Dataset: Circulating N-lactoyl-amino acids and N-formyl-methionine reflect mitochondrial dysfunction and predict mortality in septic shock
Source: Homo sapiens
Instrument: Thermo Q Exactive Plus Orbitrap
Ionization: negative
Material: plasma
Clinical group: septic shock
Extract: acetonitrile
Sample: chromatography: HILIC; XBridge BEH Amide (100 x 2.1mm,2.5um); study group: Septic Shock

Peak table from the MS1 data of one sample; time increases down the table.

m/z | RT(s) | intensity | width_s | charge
453.177 | 97 | 2.1e5 | 4 | -
787.597 | 97 | 2.1e5 | 5 | -
431.317 | 97 | 2.0e5 | 13 | 1
535.401 | 97 | 2.0e5 | 5 | -
211.109 | 97 | 1.9e5 | 5 | -
287.223 | 97 | 1.8e5 | 5 | -
208.976 | 97 | 1.8e5 | 7 | -
432.202 | 97 | 1.8e5 | 4 | -
733.550 | 97 | 1.7e5 | 6 | -
199.134 | 97 | 1.6e5 | 4 | -
195.066 | 97 | 1.6e5 | 7 | -
265.089 | 97 | 1.6e5 | 12 | -
461.328 | 97 | 1.6e5 | 6 | -
177.092 | 97 | 1.5e5 | 6 | -
233.067 | 97 | 1.5e5 | 5 | -
357.171 | 97 | 1.3e5 | 12 | -
423.240 | 97 | 1.2e5 | 9 | -
234.077 | 97 | 1.1e5 | 4 | -
127.052 | 97 | 1.1e5 | 7 | -
389.270 | 97 | 1.0e5 | 7 | -
162.023 | 97 | 9.1e4 | 7 | -
447.203 | 97 | 9.0e4 | 7 | -
278.086 | 97 | 8.6e4 | 13 | -
168.067 | 97 | 5.0e4 | 11 | -
149.024 | 98 | 6.5e5 | 5 | -
761.581 | 98 | 6.2e5 | 6 | 1
132.868 | 98 | 3.9e5 | 22 | -
181.087 | 98 | 3.7e5 | 6 | -
237.077 | 98 | 3.2e5 | 12 | -
134.865 | 98 | 2.5e5 | 20 | -
138.056 | 98 | 2.4e5 | 11 | -
136.863 | 98 | 1.2e5 | 20 | -
136.891 | 98 | 1.2e5 | 7 | -
464.314 | 98 | 9.8e4 | 7 | -
189.056 | 98 | 9.5e4 | 6 | -
489.249 | 98 | 9.1e4 | 5 | -
159.103 | 99 | 9.8e5 | 5 | -
626.346 | 99 | 5.2e5 | 6 | 1
263.129 | 99 | 3.6e5 | 6 | -
134.895 | 99 | 3.4e5 | 9 | -
222.114 | 99 | 2.9e5 | 5 | -
211.059 | 99 | 2.6e5 | 14 | -
85.030 | 99 | 2.3e5 | 21 | -
538.352 | 99 | 1.7e5 | 5 | -
609.331 | 99 | 1.0e5 | 4 | -
178.051 | 99 | 7.5e4 | 13 | -
141.092 | 100 | 9.9e5 | 16 | 1
421.223 | 100 | 8.6e5 | 6 | 1
177.040 | 100 | 6.7e5 | 12 | -
565.363 | 100 | 4.2e5 | 5 | -
604.361 | 100 | 3.0e5 | 6 | 1
247.082 | 100 | 1.4e5 | 13 | -
253.135 | 100 | 1.1e5 | 6 | -
297.124 | 100 | 1.0e5 | 6 | -
585.353 | 100 | 8.6e4 | 8 | -
604.326 | 100 | 7.0e4 | 6 | -
200.093 | 100 | 6.7e4 | 25 | -
163.941 | 100 | 4.0e4 | 15 | -
563.347 | 101 | 8.5e5 | 5 | 1
452.193 | 101 | 5.2e5 | 8 | 1
424.198 | 101 | 4.9e5 | 8 | 1
585.331 | 101 | 3.4e5 | 6 | 1
344.052 | 101 | 2.9e5 | 4 | -
568.362 | 101 | 2.8e5 | 5 | 1
526.295 | 101 | 2.2e5 | 5 | 1
422.182 | 101 | 2.1e5 | 7 | 1
129.106 | 101 | 1.8e5 | 7 | -
583.338 | 101 | 1.7e5 | 8 | -
600.331 | 101 | 1.5e5 | 5 | -
506.325 | 101 | 1.4e5 | 5 | -
650.404 | 101 | 1.2e5 | 5 | -
217.988 | 101 | 1.2e5 | 12 | -
648.388 | 101 | 1.1e5 | 5 | -
129.073 | 101 | 8.6e4 | 6 | -
129.065 | 101 | 8.2e4 | 15 | -
528.308 | 101 | 7.9e4 | 5 | -
425.111 | 101 | 7.0e4 | 7 | -
516.156 | 102 | 6.4e5 | 5 | -
556.326 | 102 | 6.1e5 | 6 | -
125.900 | 102 | 3.9e5 | 9 | -
540.331 | 102 | 3.1e5 | 6 | 1
581.321 | 102 | 2.7e5 | 7 | -
624.388 | 102 | 2.6e5 | 7 | -
504.309 | 102 | 1.9e5 | 5 | -
449.255 | 102 | 1.6e5 | 5 | -
409.236 | 102 | 1.3e5 | 5 | -
247.003 | 102 | 1.1e5 | 9 | -
576.331 | 102 | 1.0e5 | 5 | -
150.921 | 102 | 7.6e4 | 6 | -
440.193 | 102 | 6.6e4 | 7 | -
555.305 | 102 | 5.5e4 | 5 | -
236.971 | 102 | 4.8e4 | 21 | -
110.976 | 102 | 4.4e4 | 8 | -
478.294 | 104 | 1.0e6 | 7 | 1
557.321 | 104 | 7.4e5 | 7 | 1
255.631 | 104 | 7.3e5 | 6 | 2
552.331 | 104 | 3.1e5 | 5 | 1
540.366 | 104 | 1.3e5 | 6 | -
161.914 | 104 | 1.1e5 | 8 | -
214.833 | 104 | 8.9e4 | 16 | -
328.162 | 104 | 8.1e4 | 5 | -
159.887 | 104 | 4.6e4 | 6 | -
213.078 | 104 | 4.2e4 | 15 | -
243.899 | 105 | 2.1e5 | 5 | -
75.009 | 105 | 1.8e5 | 23 | -
212.835 | 105 | 7.6e4 | 11 | -
452.278 | 106 | 7.9e5 | 7 | 1
394.056 | 106 | 2.0e5 | 8 | -
223.798 | 106 | 1.6e5 | 13 | -
221.800 | 106 | 1.3e5 | 14 | -
191.056 | 106 | 9.6e4 | 12 | -
225.796 | 106 | 8.3e4 | 11 | -
821.566 | 106 | 7.7e4 | 6 | -
819.553 | 106 | 7.3e4 | 14 | -
214.033 | 106 | 6.0e4 | 11 | -
178.044 | 106 | 4.6e4 | 11 | -
113.036 | 107 | 1.6e5 | 16 | -
526.315 | 107 | 9.9e4 | 6 | -
869.674 | 107 | 5.2e4 | 20 | -
281.101 | 107 | 4.9e4 | 14 | -
474.262 | 107 | 4.5e4 | 5 | -
134.007 | 108 | 6.9e5 | 11 | 1
129.031 | 108 | 5.0e5 | 8 | -
117.030 | 108 | 4.5e5 | 11 | -
438.137 | 108 | 3.4e5 | 8 | -
263.023 | 108 | 2.3e5 | 13 | -
125.900 | 108 | 2.0e5 | 11 | -
129.007 | 108 | 1.9e5 | 11 | -
353.376 | 108 | 1.5e5 | 11 | -
216.078 | 108 | 7.6e4 | 6 | -
104.041 | 108 | 4.3e4 | 7 | -
114.936 | 110 | 6.9e5 | 20 | -
78.594 | 110 | 6.0e5 | 5 | -
92.035 | 110 | 2.9e5 | 42 | -
483.223 | 110 | 2.2e5 | 8 | 1
169.018 | 110 | 1.2e5 | 14 | -
78.593 | 110 | 1.1e5 | 8 | -
715.370 | 110 | 8.4e4 | 5 | -
154.051 | 110 | 6.3e4 | 18 | -
281.977 | 110 | 5.6e4 | 11 | -
825.063 | 110 | 5.5e4 | 8 | -
282.992 | 110 | 5.1e4 | 19 | -
223.065 | 110 | 4.8e4 | 6 | -
239.093 | 111 | 5.4e5 | 16 | 1
331.061 | 111 | 2.1e5 | 9 | -
171.103 | 111 | 1.8e5 | 26 | -
179.995 | 111 | 1.3e5 | 12 | -
174.056 | 111 | 7.5e4 | 20 | -
172.098 | 111 | 5.9e4 | 12 | -
223.985 | 111 | 5.6e4 | 20 | -
257.070 | 111 | 5.6e4 | 6 | -
203.129 | 111 | 5.5e4 | 14 | -
172.088 | 111 | 5.2e4 | 11 | -
196.098 | 111 | 4.7e4 | 8 | -
132.020 | 111 | 4.7e4 | 11 | -
149.061 | 111 | 4.4e4 | 7 | -
209.014 | 111 | 4.3e4 | 21 | -
471.197 | 112 | 1.0e6 | 9 | 1
113.097 | 112 | 6.7e5 | 12 | 1
243.056 | 112 | 6.6e5 | 12 | -
211.084 | 112 | 4.0e5 | 12 | 1
133.992 | 112 | 3.5e5 | 11 | -
130.066 | 112 | 3.5e5 | 11 | -
125.900 | 112 | 2.3e5 | 8 | -
213.044 | 112 | 2.0e5 | 9 | -
117.019 | 112 | 1.8e5 | 8 | -
268.997 | 112 | 1.8e5 | 12 | -
133.050 | 112 | 1.2e5 | 9 | -
103.004 | 112 | 1.2e5 | 23 | -
249.113 | 112 | 1.1e5 | 11 | -
212.037 | 112 | 1.1e5 | 11 | -
685.229 | 112 | 1.0e5 | 12 | -
488.159 | 112 | 9.6e4 | 12 | -
225.186 | 112 | 5.5e4 | 7 | -
150.002 | 112 | 5.5e4 | 20 | -
123.056 | 112 | 5.2e4 | 23 | -
72.993 | 112 | 4.6e4 | 11 | -
220.098 | 112 | 4.4e4 | 13 | -
87.020 | 112 | 4.4e4 | 23 | -
211.029 | 113 | 2.7e5 | 11 | -
156.024 | 113 | 2.6e5 | 11 | -
374.081 | 113 | 1.4e5 | 24 | -
108.020 | 113 | 1.3e5 | 13 | -
164.035 | 113 | 9.9e4 | 15 | -
211.097 | 113 | 8.0e4 | 20 | -
183.066 | 113 | 7.7e4 | 21 | -
357.172 | 113 | 6.7e4 | 11 | -
94.995 | 113 | 5.5e4 | 12 | -
237.062 | 113 | 5.1e4 | 9 | -
96.960 | 113 | 4.2e4 | 9 | -
188.072 | 114 | 2.2e5 | 19 | -
233.039 | 114 | 1.8e5 | 29 | -
127.076 | 114 | 1.5e5 | 20 | -
78.818 | 114 | 1.4e5 | 11 | -
222.992 | 114 | 1.3e5 | 13 | -
626.347 | 114 | 1.3e5 | 24 | -
103.004 | 114 | 1.2e5 | 16 | -
230.103 | 114 | 8.5e4 | 12 | -
171.056 | 114 | 7.4e4 | 25 | -
76.970 | 114 | 5.2e4 | 26 | -
238.093 | 114 | 4.6e4 | 7 | -
95.014 | 114 | 4.3e4 | 6 | -
121.259 | 114 | 4.0e4 | 12 | -
337.950 | 115 | 4.5e5 | 17 | -
707.379 | 115 | 2.6e5 | 11 | -
707.394 | 115 | 2.5e5 | 11 | 1
168.981 | 115 | 1.3e5 | 12 | -
177.123 | 115 | 1.2e5 | 6 | -
170.082 | 115 | 1.1e5 | 14 | -
78.705 | 115 | 1.1e5 | 11 | -
152.072 | 115 | 1.0e5 | 14 | -
227.129 | 115 | 9.6e4 | 20 | -
353.943 | 115 | 8.7e4 | 9 | -
265.075 | 115 | 8.1e4 | 89 | -
197.043 | 115 | 7.9e4 | 14 | -
199.018 | 115 | 7.7e4 | 14 | -
896.494 | 115 | 7.6e4 | 11 | -
531.208 | 115 | 6.7e4 | 11 | -
244.059 | 115 | 5.8e4 | 9 | -
223.170 | 115 | 5.5e4 | 12 | -
335.952 | 117 | 1.0e6 | 17 | -
73.030 | 117 | 5.9e5 | 8 | -
89.025 | 117 | 4.5e5 | 54 | -
205.044 | 117 | 1.6e5 | 18 | -
509.169 | 117 | 9.7e4 | 11 | -
392.288 | 117 | 9.5e4 | 27 | -
745.284 | 117 | 7.5e4 | 13 | -
158.082 | 117 | 5.4e4 | 6 | -
137.024 | 117 | 4.0e4 | 11 | -
78.706 | 118 | 6.7e5 | 11 | -
729.311 | 118 | 3.6e5 | 16 | 1
453.086 | 118 | 3.5e5 | 15 | 1
654.217 | 118 | 1.8e5 | 19 | -
145.087 | 118 | 1.5e5 | 18 | -
436.167 | 118 | 1.2e5 | 34 | -
353.242 | 118 | 9.8e4 | 14 | -
375.143 | 118 | 8.6e4 | 16 | -
353.216 | 118 | 8.3e4 | 17 | -
176.834 | 118 | 6.2e4 | 14 | -
186.077 | 118 | 4.9e4 | 15 | -
75.009 | 119 | 2.2e5 | 23 | -
177.122 | 119 | 1.7e5 | 13 | -
253.072 | 119 | 1.5e5 | 15 | -
166.059 | 119 | 1.5e5 | 17 | -
565.362 | 119 | 1.4e5 | 28 | -
451.138 | 119 | 1.0e5 | 30 | -
135.971 | 119 | 5.8e4 | 22 | -
141.019 | 119 | 4.3e4 | 8 | -
179.035 | 120 | 3.0e5 | 21 | -
71.014 | 120 | 1.9e5 | 18 | -
353.083 | 120 | 1.6e5 | 28 | -
439.181 | 120 | 1.4e5 | 26 | -
221.066 | 120 | 8.8e4 | 13 | -
160.040 | 120 | 5.2e4 | 11 | -
189.040 | 120 | 4.9e4 | 8 | -
119.035 | 121 | 4.8e5 | 39 | -
115.043 | 121 | 1.7e5 | 14 | -
159.029 | 121 | 1.1e5 | 22 | -
125.035 | 121 | 9.7e4 | 19 | -
457.171 | 121 | 9.5e4 | 15 | -
167.071 | 121 | 8.5e4 | 15 | -
127.001 | 121 | 7.0e4 | 15 | -
111.009 | 121 | 6.8e4 | 25 | -
215.014 | 121 | 4.2e4 | 7 | -
85.004 | 122 | 6.1e5 | 15 | -
121.029 | 122 | 6.0e5 | 6 | -
653.214 | 122 | 5.8e5 | 20 | -
175.025 | 122 | 2.8e5 | 33 | -
171.848 | 122 | 2.7e5 | 20 | -
336.956 | 122 | 9.3e4 | 17 | -
93.035 | 122 | 8.0e4 | 34 | -
242.985 | 122 | 6.9e4 | 56 | -
141.020 | 122 | 6.2e4 | 13 | -
83.014 | 122 | 5.6e4 | 44 | -
129.056 | 124 | 6.8e5 | 10 | -
167.851 | 124 | 5.1e5 | 17 | -
255.056 | 124 | 3.4e5 | 20 | -
226.761 | 124 | 1.8e5 | 13 | -
469.208 | 124 | 1.5e5 | 15 | -
885.550 | 124 | 9.7e4 | 7 | -
335.151 | 124 | 9.2e4 | 19 | -
353.222 | 124 | 8.9e4 | 9 | -
163.051 | 124 | 8.2e4 | 10 | -
210.104 | 124 | 6.8e4 | 19 | -
117.056 | 124 | 4.7e4 | 13 | -
220.767 | 125 | 5.0e5 | 14 | -
80.915 | 125 | 3.1e5 | 6 | -
305.680 | 125 | 2.9e5 | 12 | -
353.119 | 125 | 2.2e5 | 24 | -
246.770 | 125 | 1.2e5 | 10 | -
354.135 | 125 | 1.2e5 | 24 | -
207.066 | 125 | 1.0e5 | 8 | -
357.172 | 125 | 1.0e5 | 10 | -
817.579 | 125 | 7.3e4 | 7 | -
467.155 | 125 | 5.7e4 | 12 | -
169.850 | 126 | 7.5e5 | 17 | -
433.118 | 126 | 4.9e5 | 14 | -
303.681 | 126 | 4.8e5 | 12 | -
455.069 | 126 | 3.5e5 | 13 | -
457.067 | 126 | 2.8e5 | 14 | -
182.825 | 126 | 2.1e5 | 10 | -
353.232 | 126 | 1.8e5 | 10 | -
253.135 | 126 | 6.0e4 | 10 | -
224.763 | 127 | 9.0e5 | 13 | -
115.003 | 127 | 7.1e5 | 9 | -
101.024 | 127 | 5.3e5 | 3 | -
83.025 | 127 | 5.1e5 | 13 | -
142.917 | 127 | 4.6e5 | 13 | -
435.116 | 127 | 3.9e5 | 10 | -
301.683 | 127 | 3.7e5 | 12 | -
715.315 | 127 | 3.5e5 | 30 | 1
391.286 | 127 | 3.1e5 | 27 | -
574.251 | 127 | 2.6e5 | 14 | 1
181.842 | 127 | 2.0e5 | 12 | -
242.176 | 127 | 1.8e5 | 21 | -
250.766 | 127 | 1.8e5 | 12 | -
179.844 | 127 | 1.8e5 | 13 | -
391.213 | 127 | 1.5e5 | 17 | -
378.972 | 127 | 1.4e5 | 10 | -
78.916 | 127 | 1.4e5 | 12 | -
745.380 | 127 | 1.4e5 | 20 | -
146.025 | 127 | 1.4e5 | 82 | -
108.773 | 127 | 1.3e5 | 14 | -
375.605 | 127 | 1.3e5 | 7 | -
373.607 | 127 | 1.1e5 | 7 | -
357.102 | 127 | 8.2e4 | 21 | -
602.264 | 127 | 7.8e4 | 7 | -
147.045 | 127 | 7.5e4 | 21 | -
582.343 | 127 | 7.2e4 | 29 | -
564.350 | 127 | 7.2e4 | 27 | -
156.012 | 127 | 6.6e4 | 76 | -
250.108 | 127 | 6.0e4 | 9 | -
233.154 | 127 | 5.2e4 | 13 | -
353.132 | 128 | 7.4e5 | 34 | -
85.004 | 128 | 6.0e5 | 8 | -
140.919 | 128 | 4.4e5 | 8 | -
71.014 | 128 | 2.5e5 | 14 | -
299.685 | 128 | 1.7e5 | 8 | -
108.274 | 128 | 1.3e5 | 14 | -
184.823 | 128 | 1.2e5 | 9 | -
176.850 | 128 | 1.1e5 | 9 | -
380.969 | 128 | 1.1e5 | 9 | -
598.251 | 128 | 1.0e5 | 9 | -
877.528 | 128 | 8.6e4 | 6 | -
337.004 | 128 | 7.8e4 | 10 | -
115.076 | 129 | 6.3e5 | 12 | -
232.975 | 129 | 2.2e5 | 9 | -
473.136 | 129 | 2.0e5 | 13 | -
519.224 | 129 | 1.0e5 | 17 | -
97.733 | 129 | 8.4e4 | 14 | -
377.603 | 129 | 8.4e4 | 7 | -
339.002 | 129 | 6.5e4 | 8 | -
131.035 | 129 | 5.9e4 | 32 | -
353.386 | 130 | 4.7e5 | 10 | -
471.139 | 130 | 2.3e5 | 12 | -
248.768 | 130 | 2.3e5 | 12 | -
305.187 | 130 | 2.1e5 | 21 | -
433.127 | 130 | 1.8e5 | 7 | -
435.125 | 130 | 1.7e5 | 7 | -
432.788 | 130 | 1.1e5 | 9 | -
317.099 | 130 | 1.1e5 | 12 | -
311.223 | 130 | 7.2e4 | 17 | -
257.078 | 130 | 7.1e4 | 10 | -
160.106 | 130 | 5.4e4 | 19 | -
72.993 | 132 | 5.8e5 | 14 | -
581.365 | 132 | 4.7e5 | 30 | -
100.004 | 132 | 4.4e5 | 17 | -
351.144 | 132 | 3.8e5 | 30 | 1
353.125 | 132 | 3.5e5 | 33 | -
354.141 | 132 | 3.4e5 | 34 | -
352.945 | 132 | 3.2e5 | 9 | -
556.352 | 132 | 3.0e5 | 23 | -
230.977 | 132 | 2.4e5 | 8 | -
177.122 | 132 | 2.1e5 | 17 | -
434.218 | 132 | 2.0e5 | 17 | -
178.848 | 132 | 9.1e4 | 12 | -
97.520 | 132 | 8.5e4 | 12 | -
600.248 | 132 | 7.9e4 | 9 | -
254.951 | 132 | 5.8e4 | 7 | -
176.002 | 132 | 5.6e4 | 8 | -
131.071 | 133 | 1.0e6 | 3 | -
582.378 | 133 | 7.6e5 | 30 | 1
73.030 | 133 | 6.6e5 | 14 | -
353.197 | 133 | 3.5e5 | 30 | -
576.249 | 133 | 2.5e5 | 13 | -
426.055 | 133 | 2.4e5 | 22 | -
194.057 | 133 | 1.3e5 | 10 | -
197.057 | 133 | 1.2e5 | 8 | -
455.192 | 133 | 1.1e5 | 13 | -
896.493 | 133 | 8.7e4 | 9 | -
215.082 | 133 | 7.5e4 | 22 | -
267.091 | 133 | 7.4e4 | 27 | -
848.493 | 134 | 6.5e5 | 23 | 1
505.220 | 134 | 2.9e5 | 12 | -
585.331 | 134 | 1.3e5 | 27 | -
200.129 | 134 | 1.3e5 | 27 | -
876.523 | 134 | 1.2e5 | 17 | -
481.313 | 134 | 1.1e5 | 24 | -
101.026 | 134 | 9.6e4 | 8 | -
106.044 | 134 | 9.1e4 | 16 | -
